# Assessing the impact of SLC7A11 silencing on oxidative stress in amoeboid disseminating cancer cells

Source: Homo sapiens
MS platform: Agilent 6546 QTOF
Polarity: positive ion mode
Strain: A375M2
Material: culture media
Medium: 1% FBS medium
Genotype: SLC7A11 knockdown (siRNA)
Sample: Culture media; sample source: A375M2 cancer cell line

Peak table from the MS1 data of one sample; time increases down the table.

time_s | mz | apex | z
301 | 290.959 | 1.1e4 | -
301 | 329.063 | 1.0e4 | -
301 | 353.011 | 9.5e3 | -
301 | 348.912 | 8.5e3 | -
301 | 139.085 | 8.3e3 | -
301 | 203.101 | 7.3e3 | -
301 | 171.075 | 6.8e3 | -
301 | 168.064 | 6.7e3 | -
302 | 219.016 | 3.3e4 | -
302 | 167.080 | 2.2e4 | 1
302 | 312.103 | 1.1e4 | -
302 | 115.086 | 9.1e3 | -
302 | 132.065 | 8.9e3 | -
302 | 488.970 | 8.8e3 | -
302 | 235.117 | 8.8e3 | -
302 | 150.967 | 8.5e3 | -
302 | 351.045 | 7.2e3 | -
302 | 157.034 | 7.0e3 | -
303 | 100.990 | 4.5e4 | -
303 | 466.987 | 1.6e4 | -
303 | 204.133 | 1.6e4 | -
303 | 203.051 | 1.4e4 | -
303 | 174.990 | 8.4e3 | -
303 | 139.023 | 8.0e3 | -
303 | 472.097 | 7.1e3 | -
304 | 218.938 | 2.3e4 | -
304 | 450.116 | 7.9e3 | -
304 | 308.156 | 6.5e3 | -
304 | 286.174 | 6.4e3 | -
305 | 326.928 | 8.6e3 | -
305 | 482.954 | 7.6e3 | -
305 | 482.969 | 7.1e3 | -
306 | 267.143 | 2.3e4 | 1
306 | 445.006 | 2.1e4 | 1
306 | 264.959 | 1.2e4 | -
306 | 304.948 | 9.6e3 | -
307 | 342.895 | 1.2e4 | -
310 | 150.055 | 4.5e4 | 1
310 | 204.122 | 3.6e4 | 1
310 | 200.928 | 7.3e3 | -
